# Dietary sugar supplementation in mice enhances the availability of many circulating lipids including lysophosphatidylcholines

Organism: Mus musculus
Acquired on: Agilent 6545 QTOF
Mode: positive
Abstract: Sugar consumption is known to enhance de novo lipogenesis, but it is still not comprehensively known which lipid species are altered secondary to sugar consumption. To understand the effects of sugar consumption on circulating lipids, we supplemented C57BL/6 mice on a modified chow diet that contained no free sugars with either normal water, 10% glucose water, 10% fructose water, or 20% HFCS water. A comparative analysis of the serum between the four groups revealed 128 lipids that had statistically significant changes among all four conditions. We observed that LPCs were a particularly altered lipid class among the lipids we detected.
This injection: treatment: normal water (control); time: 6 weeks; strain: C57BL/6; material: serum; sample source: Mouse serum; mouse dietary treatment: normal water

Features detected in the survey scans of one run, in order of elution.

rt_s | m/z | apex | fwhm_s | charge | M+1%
382 | 543.3 | 3.2e2 | 7 | - | -
383 | 489.2 | 9.9e2 | 7 | - | -
383 | 672.4 | 3.2e2 | 3 | - | -
383 | 440.4 | 4.1e2 | 14 | - | -
383 | 864.5 | 3.6e2 | 10 | - | -
383 | 438.4 | 3.1e2 | 4 | - | -
383 | 1342.7 | 2.9e2 | 3 | - | -
384 | 433.2 | 1.5e3 | 7 | - | -
384 | 430.4 | 6.5e2 | 7 | - | -
385 | 434.2 | 3.8e2 | 6 | - | -
387 | 614.5 | 1.0e3 | 14 | 1 | 35
387 | 462.8 | 4.4e2 | 7 | - | -
389 | 353.3 | 1.1e3 | 9 | - | -
390 | 748.8 | 1.0e3 | 12 | - | -
390 | 453.4 | 1.4e3 | 8 | - | -
390 | 528.4 | 2.7e2 | 5 | - | -
391 | 864.5 | 3.5e2 | 9 | - | -
391 | 374.3 | 1.0e3 | 9 | 1 | 29
391 | 335.3 | 8.9e2 | 11 | - | -
391 | 1144.7 | 5.5e2 | 204 | - | -
392 | 968.8 | 6.5e2 | 99 | - | -
392 | 396.4 | 4.2e2 | 7 | - | -
392 | 610.8 | 2.5e2 | 5 | - | -
392 | 454.4 | 4.4e2 | 10 | - | -
392 | 571.5 | 3.8e2 | 13 | - | -
392 | 952.6 | 3.1e2 | 7 | - | -
392 | 634.5 | 2.7e2 | 3 | - | -
394 | 1298.7 | 3.0e2 | 12 | - | -
394 | 1342.7 | 2.7e2 | 3 | - | -
394 | 570.5 | 1.1e3 | 14 | - | -
395 | 486.3 | 4.0e2 | 3 | - | -
396 | 526.4 | 1.1e3 | 9 | 1 | 38
397 | 748.8 | 1.0e3 | 11 | - | -
397 | 515.4 | 2.8e2 | 5 | - | -
397 | 610.8 | 2.8e2 | 4 | - | -
398 | 1298.7 | 2.9e2 | 8 | - | -
400 | 264.9 | 2.4e2 | 3 | - | -
400 | 335.3 | 3.8e2 | 6 | - | -
400 | 836.8 | 3.0e2 | 8 | - | -
401 | 184.1 | 4.6e2 | 8 | - | -
401 | 526.4 | 1.2e3 | 6 | - | -
402 | 374.3 | 4.3e2 | 7 | - | -
402 | 501.4 | 3.4e2 | 4 | - | -
402 | 864.5 | 4.4e2 | 38 | - | -
403 | 293.3 | 8.7e2 | 9 | - | -
403 | 672.4 | 2.8e2 | 2 | - | -
404 | 525.4 | 1.6e3 | 8 | - | -
406 | 748.8 | 7.6e2 | 3 | - | -
406 | 776.5 | 2.6e2 | 5 | - | -
407 | 281.3 | 3.7e2 | 7 | - | -
407 | 588.8 | 2.9e2 | 3 | - | -
407 | 482.4 | 1.3e3 | 14 | - | -
407 | 952.6 | 3.8e2 | 8 | - | -
408 | 321.2 | 6.5e2 | 8 | - | -
408 | 716.4 | 4.6e2 | 116 | - | -
408 | 434.8 | 3.6e2 | 17 | - | -
409 | 283.3 | 1.6e3 | 11 | - | -
409 | 572.4 | 4.0e2 | 13 | - | -
409 | 263.2 | 3.1e2 | 10 | - | -
410 | 616.5 | 2.9e2 | 7 | - | -
410 | 836.8 | 2.9e2 | 6 | - | -
410 | 498.3 | 1.1e3 | 6 | - | -
411 | 483.4 | 4.2e2 | 12 | - | -
411 | 1342.7 | 3.1e2 | 17 | - | -
411 | 411.2 | 1.5e3 | 8 | 1 | 25
411 | 512.3 | 5.1e2 | 7 | - | -
412 | 314.2 | 3.9e2 | 5 | - | -
413 | 820.5 | 4.1e2 | 52 | - | -
413 | 515.4 | 3.4e2 | 4 | - | -
414 | 748.8 | 8.5e2 | 12 | - | -
414 | 776.5 | 3.2e2 | 12 | - | -
414 | 610.8 | 3.0e2 | 17 | - | -
414 | 214.9 | 3.8e2 | 5 | - | -
414 | 678.5 | 3.2e2 | 5 | - | -
414 | 936.6 | 3.1e2 | 6 | - | -
415 | 283.3 | 1.6e3 | 16 | - | -
415 | 257.3 | 3.0e2 | 3 | - | -
415 | 1188.7 | 2.7e2 | 11 | - | -
415 | 443.3 | 3.1e2 | 3 | - | -
416 | 672.4 | 3.5e2 | 15 | - | -
416 | 390.9 | 3.0e2 | 13 | - | -
416 | 438.4 | 9.4e2 | 15 | - | -
416 | 1100.8 | 3.3e2 | 21 | - | -
417 | 394.4 | 4.4e2 | 16 | - | -
417 | 660.8 | 3.0e2 | 11 | - | -
418 | 307.3 | 4.1e2 | 7 | - | -
418 | 195.1 | 3.6e2 | 6 | - | -
419 | 836.8 | 3.3e2 | 4 | - | -
419 | 632.8 | 2.7e2 | 3 | - | -
420 | 412.9 | 4.5e2 | 58 | - | -
420 | 528.4 | 4.2e2 | 27 | - | -
420 | 1012.7 | 3.4e2 | 4 | - | -
420 | 1298.7 | 2.9e2 | 11 | - | -
422 | 498.3 | 3.9e2 | 6 | - | -
422 | 650.4 | 4.3e2 | 14 | - | -
422 | 616.5 | 3.4e2 | 20 | - | -
423 | 748.8 | 8.5e2 | 4 | - | -
423 | 482.3 | 6.0e2 | 8 | - | -
424 | 770.8 | 1.0e3 | 332 | - | -
424 | 284.3 | 3.1e2 | 16 | - | -
425 | 411.2 | 6.3e2 | 7 | - | -
425 | 236.9 | 3.9e2 | 5 | - | -
425 | 722.5 | 2.6e2 | 4 | - | -
426 | 908.6 | 3.5e2 | 42 | - | -
427 | 484.4 | 3.5e2 | 43 | - | -
428 | 257.3 | 4.0e2 | 17 | - | -
429 | 462.8 | 5.5e2 | 45 | - | -
430 | 264.9 | 4.1e2 | 5 | - | -
430 | 1166.7 | 3.4e2 | 22 | - | -
431 | 748.8 | 9.0e2 | 7 | - | -
431 | 214.9 | 3.8e2 | 10 | - | -
432 | 352.3 | 8.7e2 | 7 | - | -
434 | 546.4 | 7.1e2 | 7 | - | -
434 | 704.5 | 2.9e2 | 3 | - | -
434 | 374.3 | 2.8e2 | 5 | - | -
435 | 572.4 | 3.7e2 | 5 | - | -
435 | 439.4 | 3.6e2 | 6 | - | -
436 | 521.3 | 2.6e2 | 2 | - | -
437 | 748.8 | 8.3e2 | 8 | - | -
438 | 528.9 | 4.6e2 | 34 | - | -
438 | 672.5 | 3.7e2 | 7 | - | -
438 | 1100.8 | 3.2e2 | 13 | - | -
438 | 672.4 | 3.2e2 | 3 | - | -
439 | 1320.7 | 3.2e2 | 8 | - | -
440 | 372.4 | 7.1e2 | 15 | - | -
441 | 672.5 | 3.1e2 | 10 | - | -
441 | 434.8 | 2.8e2 | 6 | - | -
442 | 390.3 | 4.7e2 | 10 | - | -
442 | 1166.7 | 2.9e2 | 4 | - | -
443 | 864.5 | 3.4e2 | 16 | - | -
443 | 214.9 | 2.9e2 | 8 | - | -
443 | 632.8 | 2.7e2 | 3 | - | -
445 | 676.3 | 8.1e2 | 7 | 1 | 45
445 | 918.6 | 1.2e3 | 7 | 1 | 50
445 | 697.3 | 6.7e2 | 7 | 1 | 43
445 | 813.3 | 3.3e2 | 4 | - | -
446 | 753.4 | 7.2e2 | 7 | - | -
446 | 352.3 | 4.6e2 | 5 | - | -
446 | 835.3 | 4.1e2 | 5 | - | -
446 | 710.4 | 1.2e3 | 7 | 1 | 39
446 | 628.5 | 5.0e2 | 15 | - | -
446 | 672.5 | 4.0e2 | 3 | - | -
446 | 528.4 | 3.6e2 | 8 | - | -
446 | 1360.7 | 3.2e2 | 2 | - | -
447 | 430.4 | 6.4e2 | 8 | - | -
447 | 892.5 | 4.2e2 | 41 | - | -
447 | 874.5 | 4.2e2 | 5 | - | -
447 | 847.5 | 3.6e2 | 4 | - | -
447 | 752.4 | 1.7e3 | 7 | - | -
447 | 661.3 | 7.8e2 | 7 | - | -
447 | 696.4 | 4.8e2 | 6 | - | -
447 | 1290.6 | 3.2e2 | 4 | - | -
448 | 678.5 | 3.0e2 | 13 | - | -
449 | 484.4 | 3.5e2 | 14 | - | -
450 | 412.9 | 3.6e2 | 3 | - | -
450 | 473.4 | 3.4e2 | 4 | - | -
451 | 283.3 | 1.5e3 | 23 | - | -
451 | 680.3 | 3.4e2 | 5 | - | -
452 | 550.4 | 5.8e2 | 10 | - | -
453 | 504.3 | 7.0e2 | 8 | - | -
453 | 341.3 | 4.0e2 | 5 | - | -
453 | 483.3 | 1.1e3 | 7 | - | -
453 | 748.8 | 8.1e2 | 15 | - | -
453 | 441.4 | 4.4e2 | 13 | - | -
453 | 420.3 | 3.3e2 | 4 | - | -
453 | 525.4 | 2.6e2 | 3 | - | -
454 | 622.4 | 3.3e2 | 5 | - | -
454 | 776.5 | 2.8e2 | 4 | - | -
455 | 338.3 | 5.3e2 | 7 | - | -
455 | 484.4 | 3.1e2 | 12 | - | -
457 | 616.5 | 3.9e2 | 4 | - | -
458 | 540.4 | 3.9e2 | 3 | - | -
458 | 283.3 | 1.7e3 | 25 | - | -
458 | 588.8 | 2.9e2 | 5 | - | -
458 | 390.9 | 2.7e2 | 4 | - | -
459 | 434.9 | 3.3e2 | 11 | - | -
459 | 610.8 | 3.4e2 | 11 | - | -
460 | 430.4 | 1.2e3 | 6 | 1 | 30
460 | 540.4 | 5.7e2 | 4 | - | -
460 | 1012.7 | 3.2e2 | 4 | - | -
461 | 354.3 | 7.7e2 | 14 | - | -
461 | 376.3 | 3.4e2 | 3 | - | -
461 | 1100.8 | 2.9e2 | 5 | - | -
461 | 214.9 | 5.2e2 | 6 | - | -
462 | 584.5 | 5.3e2 | 17 | - | -
462 | 236.9 | 3.2e2 | 5 | - | -
462 | 836.8 | 2.9e2 | 4 | - | -
463 | 1320.7 | 3.2e2 | 23 | - | -
464 | 672.4 | 2.9e2 | 4 | - | -
466 | 792.8 | 7.6e2 | 65 | - | -
467 | 264.9 | 5.0e2 | 26 | - | -
469 | 1012.7 | 3.2e2 | 8 | - | -
470 | 1166.7 | 3.9e2 | 90 | - | -
470 | 892.5 | 3.8e2 | 43 | - | -
470 | 616.5 | 3.2e2 | 12 | - | -
470 | 836.8 | 2.9e2 | 3 | - | -
470 | 484.4 | 4.3e2 | 8 | - | -
472 | 748.8 | 8.1e2 | 19 | - | -
472 | 660.8 | 3.8e2 | 16 | - | -
472 | 496.4 | 7.0e2 | 17 | - | -
472 | 908.6 | 2.7e2 | 7 | - | -
473 | 473.4 | 4.3e2 | 26 | - | -
473 | 434.8 | 3.6e2 | 5 | - | -
474 | 528.4 | 3.3e2 | 12 | - | -
474 | 632.8 | 2.3e2 | 3 | - | -
474 | 1100.8 | 2.8e2 | 8 | - | -
475 | 864.5 | 3.8e2 | 18 | - | -
475 | 748.8 | 7.9e2 | 7 | - | -
475 | 285.2 | 5.5e2 | 6 | - | -
476 | 430.4 | 3.7e2 | 4 | - | -
478 | 990.7 | 4.8e2 | 340 | - | -
479 | 452.4 | 5.9e2 | 15 | - | -
480 | 442.4 | 9.1e2 | 6 | - | -
480 | 616.5 | 3.0e2 | 5 | - | -
481 | 484.4 | 3.2e2 | 6 | - | -
482 | 340.3 | 3.5e2 | 3 | - | -
482 | 1012.7 | 3.1e2 | 7 | - | -
482 | 434.8 | 3.9e2 | 13 | - | -
483 | 228.2 | 4.0e2 | 7 | - | -
484 | 337.3 | 4.7e2 | 6 | - | -
485 | 440.4 | 3.1e2 | 19 | - | -
486 | 336.3 | 1.8e3 | 7 | - | -
486 | 442.4 | 7.9e2 | 6 | - | -
486 | 212.2 | 6.7e2 | 7 | - | -
486 | 936.6 | 2.9e2 | 6 | - | -
487 | 455.5 | 8.6e2 | 8 | 1 | 47
487 | 398.4 | 5.2e2 | 7 | - | -
487 | 337.3 | 5.5e2 | 5 | - | -
487 | 528.4 | 3.3e2 | 8 | - | -
487 | 672.4 | 2.8e2 | 4 | - | -
488 | 265.3 | 3.7e2 | 3 | - | -
488 | 540.4 | 3.3e2 | 4 | - | -
488 | 572.4 | 2.9e2 | 6 | - | -
489 | 408.4 | 3.1e2 | 3 | - | -
490 | 836.8 | 3.4e2 | 12 | - | -
491 | 610.8 | 3.0e2 | 20 | - | -
492 | 456.8 | 3.6e2 | 7 | - | -
493 | 440.4 | 3.2e2 | 3 | - | -
493 | 672.4 | 3.5e2 | 3 | - | -
493 | 820.5 | 3.0e2 | 5 | - | -
493 | 228.2 | 2.9e2 | 5 | - | -
494 | 473.4 | 4.1e2 | 24 | - | -
494 | 212.2 | 3.6e2 | 6 | - | -
495 | 660.5 | 2.8e2 | 6 | - | -
495 | 626.4 | 2.6e2 | 3 | - | -
495 | 434.8 | 4.3e2 | 6 | - | -
496 | 298.3 | 7.4e2 | 15 | - | -
496 | 660.7 | 3.1e2 | 8 | - | -
496 | 588.8 | 2.6e2 | 2 | - | -
497 | 377.3 | 3.5e2 | 5 | - | -
497 | 528.4 | 3.1e2 | 11 | - | -
497 | 337.3 | 4.4e2 | 7 | - | -
497 | 716.4 | 3.9e2 | 40 | - | -
497 | 908.6 | 3.0e2 | 5 | - | -
498 | 267.3 | 3.1e2 | 3 | - | -
498 | 748.8 | 8.8e2 | 20 | - | -
498 | 270.3 | 8.6e2 | 7 | - | -
498 | 678.5 | 3.1e2 | 3 | - | -
499 | 864.5 | 3.6e2 | 6 | - | -
499 | 632.8 | 2.8e2 | 5 | - | -
503 | 370.4 | 4.9e2 | 13 | - | -
504 | 908.6 | 3.1e2 | 2 | - | -
504 | 484.4 | 3.0e2 | 3 | - | -
504 | 610.8 | 4.4e2 | 4 | - | -
504 | 672.4 | 2.9e2 | 4 | - | -
505 | 804.5 | 5.2e2 | 146 | - | -
505 | 434.8 | 3.8e2 | 21 | - | -
505 | 1320.7 | 3.1e2 | 18 | - | -
505 | 1012.7 | 4.5e2 | 56 | - | -
505 | 660.8 | 3.4e2 | 14 | - | -
505 | 936.6 | 2.4e2 | 5 | - | -
506 | 452.4 | 3.1e2 | 5 | - | -
506 | 892.5 | 3.1e2 | 4 | - | -
507 | 632.8 | 3.1e2 | 6 | - | -
508 | 748.8 | 7.6e2 | 7 | - | -
508 | 689.5 | 3.9e2 | 6 | - | -
508 | 678.5 | 2.8e2 | 6 | - | -
509 | 660.5 | 3.2e2 | 4 | - | -
509 | 704.5 | 2.6e2 | 10 | - | -
510 | 563.6 | 6.8e2 | 20 | - | -
510 | 748.8 | 6.3e2 | 6 | - | -
510 | 257.3 | 3.9e2 | 12 | - | -
510 | 528.4 | 3.1e2 | 3 | - | -
510 | 610.8 | 2.9e2 | 7 | - | -
510 | 265.3 | 2.6e2 | 3 | - | -
512 | 564.6 | 3.0e2 | 6 | - | -
513 | 412.9 | 4.4e2 | 62 | - | -
514 | 214.9 | 3.9e2 | 5 | - | -
514 | 668.0 | 3.3e2 | 4 | - | -
514 | 748.8 | 7.6e2 | 13 | - | -
514 | 667.5 | 4.2e2 | 7 | - | -
514 | 836.8 | 3.8e2 | 24 | - | -
515 | 484.4 | 3.8e2 | 7 | - | -
515 | 466.3 | 3.7e2 | 3 | - | -
516 | 660.7 | 3.4e2 | 4 | - | -
517 | 236.9 | 2.5e2 | 5 | - | -
517 | 645.5 | 4.9e2 | 8 | - | -
519 | 660.8 | 4.8e2 | 22 | - | -
519 | 892.5 | 3.2e2 | 10 | - | -
520 | 632.8 | 2.9e2 | 4 | - | -
521 | 610.8 | 4.1e2 | 3 | - | -
521 | 624.0 | 5.8e2 | 5 | - | -
522 | 623.5 | 5.2e2 | 7 | - | -
522 | 528.4 | 3.0e2 | 4 | - | -
525 | 214.9 | 4.4e2 | 5 | - | -
525 | 572.4 | 3.6e2 | 26 | - | -
527 | 716.4 | 4.1e2 | 14 | - | -
527 | 848.5 | 3.7e2 | 45 | - | -
527 | 1122.7 | 3.4e2 | 10 | - | -
528 | 398.4 | 1.0e3 | 16 | - | -
528 | 601.4 | 5.7e2 | 9 | - | -
528 | 601.9 | 5.2e2 | 6 | - | -
529 | 792.8 | 8.1e2 | 22 | - | -
529 | 748.8 | 7.7e2 | 4 | - | -
529 | 326.3 | 1.6e3 | 7 | 1 | 35
529 | 660.5 | 2.6e2 | 6 | - | -
530 | 936.6 | 3.1e2 | 4 | - | -
531 | 748.8 | 7.0e2 | 6 | - | -
531 | 528.4 | 3.3e2 | 5 | - | -
532 | 484.4 | 3.4e2 | 4 | - | -
532 | 892.5 | 3.1e2 | 9 | - | -
532 | 456.8 | 2.7e2 | 10 | - | -
533 | 579.9 | 3.7e2 | 5 | - | -
536 | 193.2 | 4.9e2 | 7 | - | -
536 | 228.2 | 1.2e3 | 6 | - | -
536 | 836.8 | 4.4e2 | 53 | - | -
536 | 175.1 | 3.3e2 | 7 | - | -
537 | 408.3 | 1.5e3 | 7 | 1 | 29
537 | 487.4 | 7.0e2 | 8 | - | -
537 | 458.4 | 4.7e2 | 7 | - | -
537 | 257.3 | 4.4e2 | 20 | - | -
537 | 211.2 | 3.9e2 | 4 | - | -
537 | 250.2 | 3.7e2 | 5 | - | -
537 | 424.3 | 4.6e2 | 7 | - | -
537 | 557.4 | 4.5e2 | 3 | - | -
537 | 716.4 | 3.6e2 | 9 | - | -
537 | 616.5 | 2.8e2 | 11 | - | -
538 | 1122.7 | 3.1e2 | 8 | - | -
539 | 557.4 | 5.5e2 | 5 | - | -
539 | 557.9 | 4.5e2 | 5 | - | -
539 | 484.4 | 3.3e2 | 5 | - | -
541 | 597.4 | 5.8e2 | 6 | - | -
541 | 219.2 | 5.2e2 | 4 | - | -
541 | 214.9 | 3.7e2 | 6 | - | -
541 | 892.5 | 3.0e2 | 4 | - | -
542 | 528.4 | 3.1e2 | 6 | - | -
542 | 660.8 | 3.2e2 | 7 | - | -
544 | 748.8 | 7.0e2 | 11 | - | -
544 | 535.4 | 4.8e2 | 7 | - | -
545 | 574.4 | 6.9e2 | 8 | - | -
547 | 575.4 | 4.3e2 | 5 | - | -
547 | 412.9 | 3.9e2 | 38 | - | -
547 | 529.4 | 4.5e2 | 10 | - | -
549 | 257.3 | 3.4e2 | 6 | - | -
549 | 748.8 | 7.2e2 | 4 | - | -
549 | 792.8 | 7.2e2 | 32 | - | -
549 | 1012.7 | 2.9e2 | 7 | - | -
550 | 858.7 | 2.9e2 | 3 | - | -
550 | 484.4 | 2.8e2 | 5 | - | -
551 | 265.3 | 3.7e2 | 3 | - | -
551 | 616.5 | 3.5e2 | 6 | - | -
551 | 1122.7 | 2.8e2 | 7 | - | -
552 | 236.9 | 4.3e2 | 8 | - | -
552 | 513.4 | 4.0e2 | 5 | - | -
552 | 283.3 | 1.8e3 | 29 | - | -
553 | 748.8 | 6.3e2 | 8 | - | -
553 | 892.5 | 3.4e2 | 11 | - | -
556 | 528.4 | 3.2e2 | 12 | - | -
556 | 632.8 | 3.0e2 | 7 | - | -
556 | 672.4 | 2.8e2 | 8 | - | -
556 | 678.5 | 3.6e2 | 9 | - | -
557 | 748.8 | 7.2e2 | 8 | - | -
557 | 660.8 | 4.2e2 | 9 | - | -
557 | 1166.7 | 2.6e2 | 3 | - | -
558 | 440.4 | 3.1e2 | 3 | - | -
560 | 716.4 | 3.5e2 | 11 | - | -
560 | 726.8 | 3.3e2 | 9 | - | -
561 | 214.9 | 3.3e2 | 6 | - | -
562 | 434.8 | 4.4e2 | 48 | - | -
562 | 456.8 | 3.4e2 | 11 | - | -
563 | 572.4 | 3.1e2 | 14 | - | -
565 | 858.7 | 4.3e2 | 3 | - | -
565 | 1012.7 | 4.0e2 | 13 | - | -
565 | 257.3 | 4.2e2 | 19 | - | -
566 | 616.5 | 2.9e2 | 17 | - | -
566 | 748.8 | 6.0e2 | 4 | - | -
566 | 484.4 | 3.8e2 | 2 | - | -
566 | 892.5 | 3.1e2 | 4 | - | -
567 | 430.4 | 1.1e3 | 8 | - | -
567 | 487.4 | 1.1e3 | 7 | 1 | 48
567 | 430.4 | 9.9e2 | 3 | - | -
567 | 266.2 | 3.4e2 | 5 | - | -
567 | 660.5 | 3.4e2 | 3 | - | -
567 | 163.1 | 2.5e2 | 5 | - | -
568 | 228.2 | 1.7e3 | 7 | - | -
568 | 250.2 | 8.0e2 | 6 | - | -
568 | 244.2 | 5.7e2 | 7 | - | -
568 | 221.2 | 5.6e2 | 6 | - | -
568 | 198.2 | 4.7e2 | 8 | - | -
568 | 226.2 | 5.4e2 | 8 | - | -
